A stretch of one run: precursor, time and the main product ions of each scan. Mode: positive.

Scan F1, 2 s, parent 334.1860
[99.081:238]
[109.146:137]
[111.061:196]
[113.091:198]
[115.038:288]
[131.102:157]
[141.120:115]
[143.089:53]
[149.119:124]
[153.163:77]
[155.165:72]
[165.150:124]
[167.219:211]
[169.115:307]
[171.104:254]
[183.143:78]
[187.179:76]
[204.069:76]
[215.268:60]
[226.775:77]
[257.156:103]
[259.110:53]
[271.125:63]
[274.245:197]
[289.032:66]
[299.197:171]
[316.354:412]
[317.114:999]

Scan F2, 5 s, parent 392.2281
[97.079:205]
[99.079:304]
[109.010:83]
[111.119:102]
[113.025:340]
[123.002:80]
[127.054:80]
[141.150:75]
[143.029:95]
[148.980:95]
[153.182:68]
[157.141:323]
[171.195:91]
[182.987:76]
[185.167:70]
[257.204:58]
[262.213:114]
[280.266:87]
[315.218:71]
[329.291:144]
[332.286:105]
[334.285:74]
[341.266:59]
[347.185:73]
[357.092:630]
[374.372:701]
[375.211:999]
[384.204:61]

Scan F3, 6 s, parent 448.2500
[97.082:132]
[99.060:121]
[109.033:115]
[111.037:71]
[113.017:151]
[115.079:130]
[123.082:153]
[125.018:74]
[127.059:62]
[137.140:52]
[140.997:80]
[155.087:62]
[157.046:139]
[169.071:221]
[171.217:49]
[187.187:59]
[204.213:142]
[229.108:63]
[318.139:251]
[371.198:119]
[381.258:116]
[385.235:107]
[388.320:57]
[397.287:48]
[403.342:66]
[413.052:286]
[430.223:249]
[431.207:999]

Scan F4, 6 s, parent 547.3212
[169.087:53]
[245.109:41]
[284.993:52]
[303.218:62]
[313.269:50]
[343.185:49]
[345.227:51]
[361.157:56]
[385.116:43]
[417.210:320]
[427.125:122]
[431.204:52]
[443.156:79]
[449.069:92]
[459.267:119]
[470.284:57]
[473.282:56]
[487.253:153]
[489.169:79]
[493.782:69]
[503.265:54]
[511.303:78]
[512.243:189]
[528.549:97]
[529.308:574]
[530.252:331]
[538.921:60]
[547.323:999]

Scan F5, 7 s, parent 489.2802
[197.126:63]
[211.089:84]
[237.148:87]
[255.179:130]
[267.114:62]
[271.140:65]
[317.377:63]
[329.154:119]
[357.197:107]
[359.233:202]
[369.247:209]
[385.268:104]
[391.144:90]
[401.287:130]
[413.263:74]
[415.220:59]
[426.309:78]
[429.311:128]
[431.227:140]
[443.297:114]
[444.467:92]
[445.231:103]
[454.303:164]
[471.251:887]
[472.277:999]
[477.994:140]
[480.176:82]
[480.880:833]

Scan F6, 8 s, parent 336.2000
[95.085:422]
[97.065:879]
[99.044:542]
[101.060:599]
[111.079:394]
[113.060:582]
[123.079:602]
[131.093:325]
[137.095:401]
[157.088:416]
[172.897:434]
[205.120:377]
[248.968:383]
[318.207:999]
[318.246:483]

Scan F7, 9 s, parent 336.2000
[95.118:54]
[99.127:147]
[101.125:120]
[111.036:90]
[113.103:80]
[115.059:94]
[125.122:60]
[137.137:86]
[139.049:59]
[157.128:112]
[159.073:72]
[164.112:54]
[179.068:74]
[206.137:100]
[222.100:195]
[226.195:52]
[248.212:97]
[249.176:57]
[274.269:101]
[275.119:50]
[276.197:90]
[278.257:53]
[290.307:124]
[300.199:131]
[301.141:79]
[307.966:74]
[318.188:999]
[319.194:506]

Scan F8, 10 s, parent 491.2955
[111.050:112]
[113.087:136]
[115.070:89]
[123.042:229]
[127.129:81]
[139.181:79]
[157.111:202]
[169.060:62]
[181.133:67]
[230.981:67]
[248.209:86]
[287.227:92]
[317.328:64]
[319.204:113]
[362.298:419]
[364.832:66]
[392.250:71]
[403.133:72]
[404.222:79]
[415.208:150]
[430.385:75]
[432.180:405]
[434.287:132]
[456.491:99]
[457.224:337]
[474.388:702]
[475.334:999]
[483.910:63]

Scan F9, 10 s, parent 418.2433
[123.146:55]
[141.139:35]
[219.204:39]
[233.160:36]
[247.122:40]
[261.200:34]
[267.104:35]
[271.197:61]
[275.202:47]
[289.214:46]
[299.143:40]
[305.206:50]
[307.229:37]
[329.084:38]
[331.233:86]
[345.223:54]
[347.087:36]
[356.200:37]
[357.340:46]
[359.097:162]
[360.293:34]
[361.169:89]
[373.292:52]
[375.104:122]
[383.255:49]
[384.227:123]
[401.207:999]
[402.273:453]

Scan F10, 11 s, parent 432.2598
[99.062:40]
[127.161:32]
[171.079:47]
[195.196:35]
[211.069:49]
[275.180:44]
[302.974:125]
[313.020:42]
[319.114:49]
[321.051:106]
[323.040:57]
[335.080:104]
[345.111:66]
[351.225:45]
[356.253:55]
[359.322:41]
[361.180:34]
[370.255:45]
[371.286:45]
[373.219:95]
[374.912:45]
[382.301:56]
[387.320:91]
[397.280:78]
[398.232:118]
[415.365:567]
[416.310:999]
[417.017:36]

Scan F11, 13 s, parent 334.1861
[97.052:367]
[99.025:267]
[109.124:125]
[111.102:130]
[113.026:261]
[115.140:173]
[123.131:150]
[131.139:69]
[139.065:89]
[141.136:198]
[149.141:138]
[155.112:144]
[157.072:273]
[167.120:182]
[169.134:477]
[171.095:364]
[187.005:94]
[203.204:69]
[204.238:64]
[215.208:108]
[225.128:60]
[259.037:68]
[260.102:62]
[274.203:149]
[298.143:109]
[299.257:128]
[316.340:634]
[317.170:999]

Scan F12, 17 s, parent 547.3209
[123.094:159]
[209.081:124]
[211.119:128]
[329.259:131]
[341.236:118]
[343.332:113]
[357.269:114]
[361.113:111]
[415.293:117]
[417.347:773]
[427.189:216]
[443.352:130]
[449.237:282]
[459.312:151]
[470.263:132]
[471.274:124]
[473.348:173]
[487.347:387]
[489.268:222]
[501.387:114]
[503.131:191]
[511.366:180]
[512.274:339]
[515.395:155]
[528.748:322]
[529.437:999]
[530.294:893]
[539.004:136]

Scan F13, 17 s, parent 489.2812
[123.149:70]
[239.292:74]
[269.119:78]
[283.200:71]
[314.952:74]
[319.146:102]
[327.223:84]
[329.183:83]
[357.162:148]
[359.262:275]
[369.253:123]
[375.176:69]
[391.154:96]
[401.315:205]
[412.276:109]
[415.284:100]
[429.243:115]
[431.146:134]
[443.503:77]
[444.446:68]
[445.249:75]
[453.352:119]
[454.240:243]
[470.285:105]
[471.236:999]
[472.315:905]
[478.210:76]
[480.748:908]

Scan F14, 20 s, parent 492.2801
[109.115:60]
[111.117:79]
[113.117:84]
[115.157:91]
[123.105:234]
[139.155:85]
[141.140:74]
[157.158:182]
[169.154:138]
[213.024:65]
[215.166:88]
[248.062:89]
[287.191:63]
[319.213:65]
[361.199:58]
[362.215:375]
[404.283:188]
[415.335:105]
[429.259:60]
[432.234:278]
[434.339:118]
[439.287:102]
[447.408:66]
[457.303:330]
[473.474:168]
[474.426:807]
[475.324:999]
[492.279:739]

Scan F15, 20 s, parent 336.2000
[97.118:121]
[101.110:89]
[111.116:57]
[113.077:89]
[115.147:89]
[123.065:135]
[131.041:69]
[157.074:138]
[178.217:48]
[185.076:42]
[191.152:48]
[221.060:51]
[222.164:105]
[247.107:42]
[248.206:58]
[269.175:48]
[274.238:64]
[275.275:79]
[276.226:164]
[278.219:164]
[285.278:62]
[290.140:98]
[292.146:73]
[294.287:83]
[300.197:129]
[301.077:183]
[318.205:999]
[319.156:603]

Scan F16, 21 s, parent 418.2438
[123.145:127]
[149.047:63]
[153.087:56]
[170.092:63]
[193.229:57]
[255.157:75]
[265.173:64]
[275.206:195]
[287.192:62]
[288.202:58]
[289.320:60]
[293.168:88]
[321.179:71]
[331.206:104]
[337.337:63]
[342.255:55]
[345.194:105]
[347.238:64]
[359.308:142]
[361.235:145]
[365.388:55]
[373.322:175]
[374.212:79]
[375.195:155]
[383.191:178]
[384.312:136]
[401.280:999]
[402.221:684]

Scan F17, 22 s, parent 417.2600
[123.149:65]
[197.041:84]
[213.130:56]
[227.162:55]
[237.238:57]
[243.101:56]
[255.169:111]
[269.146:60]
[271.180:46]
[279.187:49]
[285.199:64]
[287.206:97]
[313.274:82]
[319.002:131]
[319.996:46]
[329.186:372]
[341.228:68]
[357.308:109]
[359.210:96]
[371.175:115]
[372.329:81]
[373.337:67]
[375.323:72]
[381.338:90]
[382.289:137]
[399.188:888]
[400.215:999]
[401.073:102]

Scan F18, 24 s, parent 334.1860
[79.101:62]
[99.139:134]
[101.141:363]
[109.141:132]
[111.134:127]
[112.995:233]
[121.029:64]
[123.078:117]
[131.125:58]
[141.124:103]
[149.004:213]
[155.183:83]
[157.155:186]
[167.118:165]
[169.125:236]
[171.168:460]
[173.037:82]
[183.180:52]
[187.132:97]
[204.191:145]
[217.131:69]
[222.272:72]
[257.207:51]
[263.065:48]
[289.281:95]
[299.288:133]
[316.153:297]
[317.221:999]

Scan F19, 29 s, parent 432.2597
[99.130:44]
[113.129:67]
[123.157:51]
[124.136:37]
[153.110:30]
[172.211:42]
[179.143:36]
[208.997:56]
[289.203:44]
[296.249:38]
[303.255:68]
[313.189:46]
[319.216:47]
[320.771:47]
[323.135:34]
[335.224:55]
[356.259:53]
[361.218:37]
[373.259:111]
[375.223:61]
[382.429:33]
[388.391:47]
[389.360:45]
[391.338:52]
[397.332:87]
[398.312:100]
[415.249:541]
[416.249:999]

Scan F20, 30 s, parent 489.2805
[123.093:62]
[137.116:61]
[211.105:70]
[255.197:72]
[283.168:79]
[287.210:61]
[301.198:61]
[302.876:67]
[329.177:97]
[359.286:143]
[369.246:106]
[385.236:104]
[389.136:75]
[401.224:116]
[407.316:79]
[413.263:62]
[414.410:86]
[426.334:60]
[429.252:271]
[431.105:133]
[443.323:137]
[445.179:155]
[454.349:269]
[471.214:803]
[472.231:900]
[478.262:74]
[480.688:999]
[481.382:64]

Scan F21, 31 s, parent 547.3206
[221.127:60]
[329.286:73]
[332.328:70]
[341.210:100]
[357.282:78]
[359.200:73]
[374.253:72]
[387.334:63]
[389.191:60]
[415.316:85]
[417.258:402]
[427.345:99]
[445.261:64]
[449.102:127]
[459.246:145]
[471.364:90]
[485.539:64]
[487.288:262]
[489.393:155]
[501.532:121]
[503.525:147]
[511.510:92]
[512.406:217]
[529.201:999]
[530.300:565]
[536.469:92]
[539.156:84]
[541.716:110]

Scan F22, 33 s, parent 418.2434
[111.133:62]
[127.158:75]
[137.070:72]
[157.005:91]
[195.056:52]
[223.108:55]
[233.251:52]
[235.282:68]
[275.142:156]
[304.950:55]
[321.106:51]
[331.152:117]
[341.231:93]
[342.242:100]
[345.280:100]
[354.420:50]
[356.165:61]
[357.211:59]
[359.239:230]
[361.154:177]
[365.194:62]
[373.287:142]
[374.201:92]
[375.283:141]
[384.258:102]
[391.266:71]
[401.162:999]
[402.144:867]

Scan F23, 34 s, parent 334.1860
[97.121:349]
[101.089:238]
[107.082:41]
[109.059:144]
[113.115:225]
[115.100:196]
[125.162:73]
[131.055:61]
[139.069:45]
[149.160:154]
[153.113:44]
[157.018:171]
[167.109:93]
[169.147:163]
[171.187:226]
[183.156:67]
[185.189:54]
[187.185:75]
[204.262:75]
[211.161:41]
[220.119:60]
[243.236:45]
[257.170:77]
[274.255:160]
[298.254:61]
[299.199:198]
[316.230:386]
[317.253:999]

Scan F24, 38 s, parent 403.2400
[123.104:101]
[137.062:81]
[169.141:72]
[211.093:75]
[217.189:91]
[219.213:68]
[255.187:260]
[271.239:142]
[283.257:195]
[284.283:93]
[301.053:67]
[305.110:121]
[315.143:99]
[325.289:64]
[329.236:179]
[331.147:75]
[343.033:318]
[345.177:133]
[357.254:158]
[358.264:143]
[359.356:127]
[361.125:65]
[367.224:99]
[368.263:178]
[375.370:67]
[384.290:67]
[385.233:999]
[386.229:813]

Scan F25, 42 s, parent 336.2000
[99.114:65]
[112.095:33]
[113.092:46]
[115.053:123]
[131.002:66]
[139.103:36]
[141.106:36]
[157.123:87]
[173.197:31]
[178.069:40]
[181.227:56]
[189.072:74]
[204.197:45]
[205.042:33]
[222.219:87]
[236.152:32]
[269.172:73]
[272.990:45]
[276.241:133]
[278.245:103]
[285.354:59]
[290.144:62]
[300.184:73]
[301.185:120]
[308.329:31]
[318.207:999]
[319.159:455]

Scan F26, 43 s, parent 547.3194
[123.106:116]
[252.987:104]
[265.190:94]
[288.692:95]
[303.250:96]
[329.306:91]
[341.169:103]
[343.236:155]
[359.151:90]
[379.272:109]
[401.236:121]
[417.356:480]
[427.131:208]
[443.194:105]
[447.225:94]
[449.185:197]
[459.309:138]
[473.316:94]
[485.390:97]
[487.378:249]
[489.339:211]
[496.071:110]
[503.366:281]
[511.415:108]
[512.369:380]
[515.331:129]
[529.187:999]
[530.311:781]

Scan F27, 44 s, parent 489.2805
[227.223:72]
[255.129:94]
[269.183:117]
[271.222:78]
[283.220:72]
[303.315:67]
[329.221:68]
[341.186:70]
[357.357:89]
[359.132:298]
[369.257:70]
[391.154:115]
[401.255:247]
[412.359:120]
[413.325:100]
[415.383:66]
[426.434:73]
[429.347:232]
[431.277:125]
[443.397:76]
[445.448:93]
[453.298:137]
[454.271:269]
[470.748:205]
[471.361:999]
[472.269:986]
[478.001:102]
[480.909:919]

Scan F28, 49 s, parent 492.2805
[99.117:86]
[111.088:72]
[113.046:127]
[123.149:220]
[139.159:114]
[141.083:82]
[153.142:63]
[155.134:64]
[157.074:138]
[171.215:91]
[181.170:79]
[247.243:75]
[286.998:68]
[345.222:78]
[362.214:416]
[415.190:65]
[417.180:76]
[432.304:296]
[433.374:72]
[439.218:74]
[441.246:79]
[447.117:81]
[457.309:254]
[473.327:100]
[474.297:664]
[475.245:999]
[477.255:84]
[484.027:90]

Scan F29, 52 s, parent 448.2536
[97.036:108]
[99.016:149]
[109.073:143]
[111.116:74]
[113.075:118]
[115.073:189]
[123.152:155]
[125.139:79]
[127.105:54]
[137.056:57]
[141.155:89]
[143.084:51]
[157.097:95]
[169.044:251]
[179.204:55]
[185.205:43]
[187.144:99]
[204.111:95]
[301.224:58]
[318.152:413]
[371.185:166]
[381.297:65]
[385.289:62]
[388.325:57]
[403.239:60]
[413.212:274]
[430.228:288]
[431.243:999]

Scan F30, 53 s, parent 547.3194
[183.085:97]
[245.092:116]
[255.148:86]
[265.184:109]
[269.155:111]
[343.263:93]
[357.224:96]
[359.283:137]
[361.220:89]
[417.271:743]
[427.275:129]
[433.301:123]
[449.071:252]
[459.300:111]
[470.335:94]
[471.449:132]
[473.304:168]
[485.426:100]
[487.234:324]
[489.321:287]
[501.411:91]
[502.903:127]
[503.599:103]
[511.302:196]
[512.324:292]
[528.743:214]
[529.360:999]
[530.310:808]

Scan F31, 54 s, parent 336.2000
[85.117:46]
[97.044:127]
[99.128:125]
[101.098:92]
[109.072:36]
[111.112:67]
[113.137:45]
[123.145:78]
[131.014:43]
[137.096:40]
[139.107:64]
[141.075:50]
[155.134:37]
[179.133:36]
[201.170:34]
[218.253:43]
[219.176:36]
[232.261:41]
[247.954:57]
[276.285:55]
[278.265:90]
[285.001:84]
[290.123:42]
[292.284:54]
[300.255:130]
[301.231:140]
[318.218:999]
[319.093:372]

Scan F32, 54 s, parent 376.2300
[99.053:348]
[101.114:35]
[111.141:93]
[113.007:81]
[123.042:60]
[125.131:53]
[127.060:34]
[139.110:48]
[141.106:58]
[152.986:33]
[157.082:435]
[165.048:36]
[169.047:82]
[246.168:50]
[271.187:33]
[299.146:93]
[301.190:31]
[313.209:57]
[317.202:35]
[325.229:34]
[331.275:32]
[341.155:360]
[358.357:259]
[359.186:999]

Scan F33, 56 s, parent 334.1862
[95.056:76]
[97.124:237]
[99.041:190]
[101.138:260]
[109.035:186]
[113.141:97]
[115.139:149]
[125.103:80]
[141.016:100]
[145.071:79]
[149.104:124]
[157.145:240]
[167.145:87]
[169.036:236]
[171.156:224]
[187.182:72]
[204.037:210]
[215.244:86]
[227.152:77]
[241.228:59]
[243.280:106]
[271.135:142]
[274.222:151]
[276.283:66]
[283.134:80]
[299.241:288]
[316.226:579]
[317.157:999]

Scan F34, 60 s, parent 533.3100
[113.059:32]
[123.080:34]
[133.087:51]
[288.909:126]
[300.911:55]
[304.904:110]
[317.913:70]
[322.915:81]
[347.922:209]
[415.860:133]
[431.853:51]
[433.866:42]
[473.876:61]
[474.871:999]
[492.882:201]

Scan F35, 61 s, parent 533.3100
[123.076:95]
[287.187:87]
[343.190:116]
[345.165:128]
[361.122:110]
[387.198:89]
[403.163:345]
[413.231:174]
[415.759:86]
[417.289:101]
[419.274:94]
[433.296:96]
[435.189:172]
[445.266:203]
[457.277:122]
[459.267:168]
[473.200:299]
[474.076:104]
[475.090:244]
[487.267:108]
[489.395:143]
[497.420:80]
[498.294:340]
[515.211:999]
[516.255:713]
[521.859:139]
[524.147:152]
[524.914:763]

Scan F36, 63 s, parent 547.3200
[245.064:90]
[255.081:76]
[303.167:85]
[309.269:83]
[329.196:70]
[355.286:90]
[357.225:73]
[359.306:78]
[361.245:81]
[417.203:429]
[427.224:138]
[449.198:159]
[453.154:73]
[459.218:101]
[470.314:95]
[471.342:154]
[473.409:80]
[487.263:237]
[488.788:76]
[489.409:132]
[501.385:103]
[503.275:131]
[511.327:84]
[512.295:273]
[517.318:73]
[529.268:999]
[530.246:698]
[538.433:127]

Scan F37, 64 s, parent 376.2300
[85.083:35]
[97.101:112]
[99.018:356]
[101.119:33]
[109.149:48]
[111.126:65]
[113.089:111]
[115.091:85]
[123.079:76]
[125.129:33]
[139.151:33]
[141.130:52]
[155.155:35]
[157.028:492]
[169.189:93]
[171.100:35]
[183.134:41]
[215.154:41]
[246.184:54]
[299.148:74]
[313.222:73]
[316.228:56]
[325.315:36]
[331.245:50]
[341.199:417]
[357.259:33]
[358.325:218]
[359.194:999]

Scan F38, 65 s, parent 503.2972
[253.185:70]
[281.231:70]
[285.219:51]
[297.212:67]
[303.169:57]
[311.250:65]
[313.165:78]
[315.246:77]
[371.290:119]
[373.187:198]
[383.374:127]
[387.263:72]
[389.221:64]
[399.298:81]
[403.212:54]
[405.037:105]
[415.260:130]
[427.341:53]
[429.296:125]
[443.138:162]
[445.327:146]
[457.381:73]
[459.430:95]
[467.354:110]
[468.406:191]
[485.300:999]
[486.333:980]
[494.765:86]

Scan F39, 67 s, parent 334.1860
[81.005:79]
[97.111:265]
[99.086:142]
[101.069:272]
[111.088:93]
[113.121:183]
[115.056:457]
[131.051:103]
[141.123:136]
[155.175:76]
[157.149:116]
[159.149:92]
[167.158:157]
[169.144:230]
[171.151:382]
[187.168:105]
[204.166:90]
[205.028:70]
[215.154:167]
[243.076:61]
[271.251:72]
[274.121:72]
[283.308:137]
[288.358:81]
[299.152:276]
[316.242:537]
[317.174:999]
[317.939:59]

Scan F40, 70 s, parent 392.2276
[97.061:239]
[99.079:306]
[101.091:77]
[111.150:119]
[113.041:265]
[115.110:137]
[123.106:182]
[125.137:68]
[141.130:101]
[149.069:95]
[157.137:195]
[167.164:58]
[171.152:58]
[185.117:70]
[204.205:58]
[243.162:82]
[262.188:122]
[280.252:88]
[304.216:68]
[315.283:61]
[329.258:95]
[334.287:65]
[341.235:79]
[347.246:108]
[356.162:85]
[357.261:298]
[374.241:452]
[375.273:999]

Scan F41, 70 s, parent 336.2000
[91.008:313]
[97.064:662]
[99.044:451]
[101.060:470]
[113.060:344]
[123.080:479]
[164.106:475]
[204.138:560]
[209.921:283]
[216.100:337]
[218.149:320]
[222.149:469]
[283.947:354]
[317.306:365]
[318.205:999]

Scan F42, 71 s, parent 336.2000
[97.042:44]
[99.102:54]
[101.128:35]
[109.114:28]
[111.044:60]
[115.089:59]
[123.118:44]
[131.078:43]
[137.177:27]
[139.064:44]
[141.128:31]
[185.109:34]
[195.243:27]
[222.126:61]
[243.099:29]
[248.244:41]
[260.251:35]
[272.276:31]
[276.181:82]
[278.245:58]
[285.233:49]
[290.118:30]
[294.330:36]
[300.291:86]
[301.175:47]
[318.196:649]
[319.147:285]
[336.200:999]

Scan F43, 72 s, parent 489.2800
[123.141:117]
[181.091:114]
[255.138:104]
[269.120:88]
[281.219:114]
[283.222:103]
[329.188:89]
[341.361:97]
[343.329:82]
[357.150:113]
[369.216:166]
[375.159:78]
[385.327:105]
[391.232:123]
[401.274:211]
[413.290:85]
[426.302:122]
[427.306:83]
[429.183:217]
[431.337:161]
[444.308:81]
[445.260:160]
[453.037:118]
[454.285:386]
[471.191:999]
[472.298:993]
[480.787:711]
[481.432:127]

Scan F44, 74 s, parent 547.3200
[123.098:86]
[177.164:102]
[195.116:92]
[269.182:86]
[273.312:106]
[333.289:88]
[343.289:91]
[357.296:117]
[359.348:87]
[374.370:97]
[403.263:117]
[415.381:175]
[417.200:657]
[427.216:125]
[443.301:102]
[449.079:129]
[459.313:211]
[470.353:91]
[471.383:94]
[485.341:102]
[487.250:276]
[489.492:195]
[503.335:226]
[511.522:172]
[512.475:424]
[529.191:999]
[530.196:864]
[536.482:90]

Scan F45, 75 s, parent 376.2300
[97.081:85]
[99.050:347]
[101.086:40]
[109.033:40]
[111.101:76]
[113.142:92]
[115.055:96]
[123.116:41]
[125.132:44]
[127.005:44]
[141.120:59]
[155.152:30]
[157.064:458]
[169.021:100]
[171.138:56]
[215.211:32]
[246.267:41]
[299.223:52]
[301.155:46]
[316.277:33]
[317.086:36]
[318.385:31]
[325.223:49]
[331.192:43]
[340.135:31]
[341.173:442]
[358.436:232]
[359.165:999]

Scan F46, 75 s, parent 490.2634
[123.136:65]
[277.021:109]
[303.202:74]
[305.230:92]
[318.237:71]
[329.190:67]
[343.215:86]
[349.231:77]
[361.228:143]
[371.278:116]
[377.231:69]
[379.196:63]
[391.318:72]
[403.197:121]
[405.312:77]
[413.265:69]
[417.350:61]
[429.289:99]
[431.247:315]
[433.409:95]
[445.451:114]
[447.262:147]
[454.823:103]
[455.680:103]
[456.320:213]
[473.276:999]
[474.239:823]
[482.940:61]

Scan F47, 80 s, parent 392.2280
[101.134:88]
[109.059:107]
[111.113:134]
[113.079:252]
[115.155:149]
[123.110:101]
[125.102:53]
[127.146:62]
[141.103:57]
[157.072:247]
[167.054:65]
[169.187:79]
[171.111:60]
[257.185:46]
[262.225:82]
[280.233:64]
[304.248:54]
[315.289:53]
[325.225:50]
[329.254:120]
[332.314:73]
[334.330:47]
[341.207:60]
[348.339:45]
[356.080:48]
[357.170:274]
[374.226:608]
[375.233:999]

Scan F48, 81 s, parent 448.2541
[97.085:145]
[99.052:168]
[101.107:99]
[109.142:126]
[111.037:63]
[113.108:105]
[115.072:156]
[123.160:186]
[137.119:72]
[139.030:52]
[141.103:107]
[157.121:132]
[169.121:302]
[171.200:52]
[204.175:102]
[211.052:54]
[243.042:52]
[301.179:79]
[318.210:383]
[371.297:177]
[381.213:80]
[385.355:77]
[397.186:106]
[403.306:77]
[413.294:230]
[429.416:66]
[430.405:314]
[431.231:999]

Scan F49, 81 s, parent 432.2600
[99.100:37]
[111.132:51]
[113.120:60]
[123.138:37]
[127.081:31]
[157.046:44]
[169.143:33]
[302.239:44]
[355.197:44]
[369.269:42]
[381.233:55]
[387.185:34]
[397.155:149]
[415.256:999]

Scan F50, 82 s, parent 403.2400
[123.059:58]
[175.020:41]
[183.111:40]
[197.090:39]
[199.158:32]
[241.214:38]
[255.085:114]
[257.031:33]
[269.023:34]
[271.103:99]
[273.192:53]
[283.299:101]
[284.295:68]
[291.280:37]
[305.026:63]
[325.240:43]
[326.219:68]
[328.282:48]
[329.100:89]
[343.266:146]
[345.235:50]
[357.327:67]
[361.248:34]
[367.303:49]
[368.324:66]
[385.196:672]
[386.232:453]
[403.240:999]

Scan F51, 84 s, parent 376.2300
[97.129:102]
[99.108:364]
[101.060:57]
[109.108:30]
[111.060:49]
[113.121:98]
[115.099:73]
[123.150:50]
[125.122:55]
[139.161:36]
[141.097:45]
[157.127:387]
[169.126:61]
[171.060:43]
[181.135:32]
[299.181:80]
[301.077:42]
[313.240:80]
[316.223:30]
[325.285:31]
[331.167:67]
[340.411:50]
[341.158:345]
[357.440:30]
[358.364:198]
[359.169:999]

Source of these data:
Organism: Homo sapiens
Instrument: LTQ Velos ETD
Method: LC-MS/MS lipidomics, positive mode
Material: blood plasma
Clinical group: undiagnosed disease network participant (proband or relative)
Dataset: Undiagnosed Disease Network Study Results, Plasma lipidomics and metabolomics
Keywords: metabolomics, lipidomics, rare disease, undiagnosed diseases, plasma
